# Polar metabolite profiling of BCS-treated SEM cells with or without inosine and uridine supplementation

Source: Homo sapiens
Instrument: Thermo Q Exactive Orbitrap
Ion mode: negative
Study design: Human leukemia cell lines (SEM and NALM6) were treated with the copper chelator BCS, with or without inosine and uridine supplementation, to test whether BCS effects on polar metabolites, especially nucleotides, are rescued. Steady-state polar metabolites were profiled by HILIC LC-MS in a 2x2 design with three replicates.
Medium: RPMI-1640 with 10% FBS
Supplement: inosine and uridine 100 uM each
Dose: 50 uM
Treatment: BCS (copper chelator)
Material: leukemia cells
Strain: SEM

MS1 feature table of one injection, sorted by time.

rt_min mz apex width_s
7.72 124.989 7.1e5 15
7.72 275.041 6.8e5 22
7.72 155.036 6.5e5 11
7.72 175.011 6.0e5 7
7.72 178.033 5.8e5 11
7.72 263.041 5.5e5 26
7.72 86.001 5.2e5 10
7.72 217.030 4.8e5 22
7.72 469.100 3.3e5 15
7.72 367.070 3.2e5 17
7.72 230.998 3.0e5 14
7.72 362.052 2.3e5 12
7.74 175.036 1.6e6 13
7.74 308.067 1.6e6 14
7.74 278.998 1.6e6 13
7.74 277.056 1.3e6 47
7.74 391.088 1.3e6 14
7.74 116.008 1.3e6 20
7.74 201.022 1.2e6 14
7.74 369.084 1.1e6 10
7.74 215.033 1.0e6 28
7.74 175.038 9.6e5 11
7.74 125.026 8.9e5 13
7.74 160.993 8.8e5 13
7.74 318.052 8.3e5 37
7.74 586.992 7.8e5 8
7.74 215.056 6.9e5 14
7.74 212.999 5.5e5 6
7.74 382.080 4.7e5 8
7.74 278.002 4.3e5 9
7.74 73.029 3.9e5 7
7.74 321.063 3.2e5 8
7.74 279.072 3.1e5 25
7.74 201.018 3.1e5 23
7.74 343.042 2.7e5 7
7.74 578.949 2.0e5 17
7.76 75.009 1.3e6 8
7.76 334.075 1.2e6 45
7.76 211.002 9.0e5 14
7.76 233.067 6.9e5 28
7.76 269.014 5.0e5 9
7.76 329.072 4.9e5 8
7.76 145.029 4.5e5 23
7.76 187.026 4.2e5 16
7.76 477.068 3.4e5 6
7.76 276.987 3.3e5 10
7.76 345.068 2.9e5 9
7.76 245.007 2.4e5 10
7.76 163.062 2.4e5 10
7.78 174.964 1.5e6 9
7.78 390.036 1.3e6 23
7.78 175.011 1.1e6 5
7.78 228.010 5.6e5 25
7.78 193.036 3.8e5 14
7.78 139.986 2.4e5 18
7.78 122.992 2.2e5 20
7.78 356.056 1.6e5 12
7.80 197.809 1.5e6 12
7.80 383.064 1.4e6 17
7.80 160.843 1.4e6 7
7.80 195.812 1.3e6 6
7.80 348.062 1.3e6 22
7.80 162.840 1.1e6 9
7.80 310.067 9.4e5 11
7.80 199.806 9.2e5 8
7.80 379.069 5.9e5 33
7.80 183.007 5.7e5 23
7.80 382.965 5.7e5 14
7.80 175.001 5.6e5 9
7.80 134.866 4.9e5 33
7.80 382.066 4.8e5 17
7.80 249.062 4.0e5 32
7.80 260.993 3.2e5 9
7.80 274.057 3.2e5 10
7.80 166.016 2.9e5 12
7.80 141.021 2.0e5 25
7.82 255.992 8.5e5 13
7.82 439.090 6.2e5 13
7.82 381.084 4.2e5 12
7.82 272.089 3.9e5 33
7.82 432.024 3.4e5 12
7.82 291.083 2.6e5 13
7.82 451.090 2.2e5 17
7.82 344.031 1.4e5 7
7.82 112.005 1.3e5 14
7.82 137.008 1.3e5 7
7.84 168.014 1.6e6 12
7.84 346.056 8.9e5 14
7.84 175.044 2.5e5 8
7.84 178.993 2.3e5 12
7.84 438.093 2.0e5 9
7.84 253.057 1.7e5 13
7.84 224.941 1.6e5 10
7.85 71.014 1.3e6 5
7.85 409.079 2.2e5 12
7.85 92.047 1.8e5 10
7.85 184.980 1.7e5 6
7.85 505.064 1.4e5 10
7.87 168.044 3.6e5 18
7.87 212.003 2.2e5 8
7.87 136.864 2.1e5 14
7.87 226.939 2.0e5 7
7.87 350.975 1.5e5 12
7.87 333.027 1.4e5 10
7.87 143.109 1.3e5 10
7.87 199.026 1.1e5 8
7.89 331.048 4.4e5 16
7.89 383.985 4.0e5 14
7.89 283.264 3.2e5 18
7.89 256.949 2.5e5 12
7.89 242.176 1.8e5 13
7.89 127.042 1.5e5 8
7.89 407.083 1.4e5 10
7.91 100.040 2.9e5 18
7.91 270.946 2.1e5 12
7.91 305.032 2.0e5 12
7.91 462.078 1.8e5 10
7.91 171.007 1.6e5 12
7.91 222.765 1.4e5 8
7.91 277.037 9.7e4 6
7.93 419.064 4.5e5 16
7.93 698.081 3.4e5 16
7.93 254.951 3.2e5 14
7.93 166.055 2.6e5 13
7.93 272.944 2.3e5 9
7.93 124.000 1.8e5 14
7.93 700.079 1.5e5 10
7.93 483.080 1.5e5 10
7.93 511.075 1.4e5 6
7.93 365.072 1.2e5 6
7.95 540.053 7.2e5 14
7.95 563.949 4.0e5 23
7.95 167.000 3.6e5 7
7.95 320.051 2.9e5 23
7.95 460.078 2.1e5 13
7.95 362.993 2.0e5 15
7.95 177.041 1.9e5 13
7.95 256.236 1.7e5 12
7.95 418.067 1.4e5 9
7.95 312.172 1.1e5 12
7.97 151.005 1.1e6 10
7.97 417.048 3.8e5 12
7.97 212.076 3.2e5 10
7.97 441.088 2.3e5 18
7.97 576.031 2.1e5 6
7.97 229.987 1.7e5 14
7.97 84.009 1.5e5 12
7.97 378.048 1.0e5 5
7.99 662.103 1.1e6 12
7.99 80.965 9.7e5 15
7.99 461.074 8.6e5 17
7.99 251.077 4.5e5 12
7.99 157.125 2.0e5 16
7.99 463.053 1.9e5 6
7.99 281.470 1.5e5 10
7.99 131.025 1.3e5 6
7.99 144.032 1.1e5 10
8.01 127.053 8.7e5 8
8.01 232.984 5.8e5 14
8.01 407.063 5.3e5 30
8.01 317.032 3.9e5 10
8.01 123.010 3.0e5 16
8.01 146.047 2.8e5 12
8.01 259.977 2.5e5 17
8.01 425.057 2.1e5 10
8.03 346.046 7.6e5 10
8.03 445.043 4.2e5 10
8.05 174.962 1.5e6 3
8.05 429.048 1.3e6 10
8.05 335.062 1.1e6 15
8.05 449.074 9.6e5 16
8.05 255.233 9.4e5 21
8.05 421.062 8.4e5 10
8.05 479.084 6.7e5 13
8.05 489.069 5.8e5 10
8.05 428.052 2.9e5 6
8.07 189.005 1.1e6 9
8.07 408.059 1.0e6 17
8.07 365.036 9.6e5 6
8.07 838.139 9.5e5 14
8.07 333.046 4.3e5 8
8.09 607.938 9.9e5 14
8.09 203.021 8.3e5 8
8.09 88.988 6.9e5 13
8.10 487.200 8.8e5 9
8.12 325.184 1.1e6 18
8.14 271.004 1.4e6 9
8.14 126.004 1.1e6 18
8.18 73.029 1.4e6 30
8.18 570.998 1.2e6 34
8.18 535.074 8.1e5 9
8.20 393.013 1.6e6 36
8.20 212.999 1.0e6 17
8.22 353.993 1.2e6 15
8.24 175.271 1.6e6 29
8.24 117.009 1.3e6 25
8.28 82.006 6.8e5 13
8.30 234.992 8.6e5 18
8.31 88.012 1.4e6 23
8.31 72.993 8.0e5 36
